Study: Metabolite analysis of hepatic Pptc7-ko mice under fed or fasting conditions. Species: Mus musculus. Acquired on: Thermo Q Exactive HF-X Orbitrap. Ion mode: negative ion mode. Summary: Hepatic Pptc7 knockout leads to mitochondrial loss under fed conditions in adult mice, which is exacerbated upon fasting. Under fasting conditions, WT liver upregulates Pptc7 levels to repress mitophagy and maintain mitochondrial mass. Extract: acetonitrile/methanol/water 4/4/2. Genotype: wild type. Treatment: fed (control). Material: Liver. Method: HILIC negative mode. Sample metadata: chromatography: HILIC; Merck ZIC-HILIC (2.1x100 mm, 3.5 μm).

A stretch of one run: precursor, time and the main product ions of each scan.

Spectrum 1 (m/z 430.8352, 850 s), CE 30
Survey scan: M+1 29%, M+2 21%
M/Z;Abundance
412.8250;100

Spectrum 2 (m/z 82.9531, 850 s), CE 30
M/Z;Abundance
66.9582;4
82.9531;100

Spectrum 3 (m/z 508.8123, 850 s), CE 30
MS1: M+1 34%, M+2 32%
M/Z;Abundance
227.0495;1
412.8247;5
490.8022;38
508.8127;100

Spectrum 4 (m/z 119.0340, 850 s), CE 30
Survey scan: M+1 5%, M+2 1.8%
M/Z;Abundance
59.0127;100
61.9871;50
73.0063;45

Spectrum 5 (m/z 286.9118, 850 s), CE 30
M/Z;Abundance
232.9243;100

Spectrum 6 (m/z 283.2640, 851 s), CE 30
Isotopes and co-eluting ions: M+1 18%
M/Z;Abundance
201.0249;1
283.2641;100

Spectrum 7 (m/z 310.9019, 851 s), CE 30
M/Z;Abundance
232.9243;2
274.8808;100
292.8914;58

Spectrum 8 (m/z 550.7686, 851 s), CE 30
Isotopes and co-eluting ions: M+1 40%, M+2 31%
M/Z;Abundance
70.0564;2
207.2660;2
226.8270;3
251.7784;2
274.8803;12
298.6810;2
508.8132;2
532.7587;51
550.7693;100

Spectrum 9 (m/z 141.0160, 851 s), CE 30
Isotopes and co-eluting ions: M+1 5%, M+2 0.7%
M/Z;Abundance
59.0127;100
70.0798;7
81.9437;5
96.9864;6

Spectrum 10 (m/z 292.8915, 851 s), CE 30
M/Z;Abundance
232.9244;21
274.8809;100
292.8914;24

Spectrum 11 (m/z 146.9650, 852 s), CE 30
M/Z;Abundance
58.1303;4
61.2298;3
61.9872;100
64.6958;3
68.4927;3
72.2010;4
72.5005;3
84.0709;3
85.8854;4
103.1900;4
117.7252;3
119.7838;3
134.4090;3
143.4049;3

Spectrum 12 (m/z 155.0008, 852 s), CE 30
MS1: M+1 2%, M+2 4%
M/Z;Abundance
59.0128;100
136.9359;3

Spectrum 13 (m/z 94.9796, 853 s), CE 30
M/Z;Abundance
76.9690;100
94.9796;27

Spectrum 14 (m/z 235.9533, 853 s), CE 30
M/Z;Abundance
61.9873;100

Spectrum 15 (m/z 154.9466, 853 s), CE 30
M/Z;Abundance
59.0127;100
136.9358;2
154.9465;26

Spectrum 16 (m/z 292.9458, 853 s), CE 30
M/Z;Abundance
232.9243;19
274.8808;100

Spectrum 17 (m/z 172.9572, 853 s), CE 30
M/Z;Abundance
154.9465;100
172.9571;12

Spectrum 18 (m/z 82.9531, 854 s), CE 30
M/Z;Abundance
66.9581;4
82.9531;100

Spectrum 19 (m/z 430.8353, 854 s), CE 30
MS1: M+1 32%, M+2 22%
M/Z;Abundance
412.8250;100

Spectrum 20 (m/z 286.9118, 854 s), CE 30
M/Z;Abundance
232.9244;100

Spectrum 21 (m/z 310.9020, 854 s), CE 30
M/Z;Abundance
274.8808;100
292.8913;54

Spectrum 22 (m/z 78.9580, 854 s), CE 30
M/Z;Abundance
78.9122;1
78.9179;1
78.9580;100
79.0024;1

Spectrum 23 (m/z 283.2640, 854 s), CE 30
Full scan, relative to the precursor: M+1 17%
M/Z;Abundance
201.0249;1
283.2640;100

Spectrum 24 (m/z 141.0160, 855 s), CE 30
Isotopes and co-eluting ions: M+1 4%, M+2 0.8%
M/Z;Abundance
52.1487;5
54.0866;5
58.6094;5
59.0127;100
61.2226;4
65.5572;5
81.3483;5
88.8513;5
94.8355;5
101.3167;5
117.6185;5

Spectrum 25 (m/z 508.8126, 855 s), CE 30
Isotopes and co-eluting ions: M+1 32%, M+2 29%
M/Z;Abundance
412.8242;4
490.8020;38
508.8126;100

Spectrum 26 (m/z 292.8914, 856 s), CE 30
M/Z;Abundance
232.9245;22
274.8810;100
292.8916;25

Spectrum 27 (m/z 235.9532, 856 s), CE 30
M/Z;Abundance
61.9872;100

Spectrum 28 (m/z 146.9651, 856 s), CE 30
M/Z;Abundance
57.2381;3
61.9873;100
65.4871;3
70.3043;2
71.3940;3
81.4056;3
82.6661;2
87.4218;3
103.0474;2
105.3277;2
133.2661;3
136.4073;3

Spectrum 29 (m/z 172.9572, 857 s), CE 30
M/Z;Abundance
154.9465;100
172.9571;14

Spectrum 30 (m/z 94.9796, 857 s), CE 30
M/Z;Abundance
76.9690;100
94.9796;27

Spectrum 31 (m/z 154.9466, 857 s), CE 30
M/Z;Abundance
59.0127;100
136.9359;3
154.9465;28

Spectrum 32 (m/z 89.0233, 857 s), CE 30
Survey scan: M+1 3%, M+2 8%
M/Z;Abundance
51.9137;1
70.0851;1
71.0128;3
71.9623;1
85.8867;1
87.0078;1
89.0234;100

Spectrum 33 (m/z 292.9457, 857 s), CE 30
M/Z;Abundance
232.9245;20
274.8809;100

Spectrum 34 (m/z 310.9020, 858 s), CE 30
M/Z;Abundance
274.8810;100
292.8915;56

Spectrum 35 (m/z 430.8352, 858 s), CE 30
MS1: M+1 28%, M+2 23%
M/Z;Abundance
412.8250;100

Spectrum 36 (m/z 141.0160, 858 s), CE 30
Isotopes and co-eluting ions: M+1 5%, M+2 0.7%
M/Z;Abundance
55.0179;5
59.0127;100
88.9027;5
94.1294;5
108.9729;6
110.1060;6

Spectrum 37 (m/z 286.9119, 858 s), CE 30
M/Z;Abundance
232.9244;100

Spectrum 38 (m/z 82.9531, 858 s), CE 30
M/Z;Abundance
66.9581;3
82.9531;100

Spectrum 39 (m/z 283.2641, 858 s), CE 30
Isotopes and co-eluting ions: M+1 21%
M/Z;Abundance
201.0248;1
283.2641;100

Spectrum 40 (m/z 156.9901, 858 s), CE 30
M/Z;Abundance
59.0128;100
61.0170;6

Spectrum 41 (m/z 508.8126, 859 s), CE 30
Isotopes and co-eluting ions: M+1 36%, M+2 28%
M/Z;Abundance
412.8243;5
490.8019;41
508.8127;100

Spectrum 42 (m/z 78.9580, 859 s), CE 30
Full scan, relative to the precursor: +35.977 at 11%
M/Z;Abundance
78.9121;1
78.9178;2
78.9580;100

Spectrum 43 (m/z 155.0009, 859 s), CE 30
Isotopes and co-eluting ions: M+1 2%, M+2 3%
M/Z;Abundance
59.0128;100
136.9358;3

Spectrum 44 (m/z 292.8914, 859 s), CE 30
M/Z;Abundance
232.9244;19
274.8808;100
292.8914;24

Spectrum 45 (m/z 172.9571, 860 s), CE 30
M/Z;Abundance
154.9466;100
172.9572;13

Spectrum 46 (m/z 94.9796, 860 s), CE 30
M/Z;Abundance
76.9690;100
94.9796;27

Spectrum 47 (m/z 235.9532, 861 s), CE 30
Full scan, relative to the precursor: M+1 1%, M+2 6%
M/Z;Abundance
61.9873;100
217.9094;3

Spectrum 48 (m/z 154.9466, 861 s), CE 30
M/Z;Abundance
59.0127;100
136.9359;3
154.9465;27

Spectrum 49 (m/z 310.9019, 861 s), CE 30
M/Z;Abundance
274.8811;100
292.8916;53

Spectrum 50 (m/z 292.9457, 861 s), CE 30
M/Z;Abundance
232.9244;22
274.8808;100

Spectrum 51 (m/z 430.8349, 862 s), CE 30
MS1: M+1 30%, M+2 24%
M/Z;Abundance
412.8250;100

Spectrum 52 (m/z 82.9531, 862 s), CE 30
M/Z;Abundance
66.9581;3
82.9531;100

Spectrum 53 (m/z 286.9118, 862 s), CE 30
M/Z;Abundance
232.9243;100

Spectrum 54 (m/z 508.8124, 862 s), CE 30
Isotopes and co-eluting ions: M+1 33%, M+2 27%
M/Z;Abundance
412.8241;4
490.8018;36
508.8125;100

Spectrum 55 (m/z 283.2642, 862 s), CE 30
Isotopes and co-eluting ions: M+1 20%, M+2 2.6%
M/Z;Abundance
201.0246;1
283.2640;100

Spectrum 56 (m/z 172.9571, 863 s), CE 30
M/Z;Abundance
154.9465;100
172.9572;13

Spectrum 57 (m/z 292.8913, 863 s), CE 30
M/Z;Abundance
232.9244;21
274.8808;100
292.8913;24

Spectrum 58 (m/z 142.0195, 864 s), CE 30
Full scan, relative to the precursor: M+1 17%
M/Z;Abundance
55.0834;10
59.0127;100
60.0160;84
138.8962;10

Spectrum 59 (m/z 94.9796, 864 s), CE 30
M/Z;Abundance
76.9689;100
94.9796;26

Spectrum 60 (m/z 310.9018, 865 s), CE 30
M/Z;Abundance
232.9244;2
274.8808;100
292.8914;55

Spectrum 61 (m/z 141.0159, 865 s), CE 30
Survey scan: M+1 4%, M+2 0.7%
M/Z;Abundance
58.6257;4
59.0127;100
59.1527;4
84.5099;4
87.4920;5
93.1764;5
95.6887;5
98.7493;5
99.9770;5
104.8101;4
131.8304;5

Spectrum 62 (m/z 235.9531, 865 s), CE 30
M/Z;Abundance
61.9873;100
217.9091;3

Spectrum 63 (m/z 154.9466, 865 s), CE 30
M/Z;Abundance
59.0127;100
136.9358;3
154.9465;26
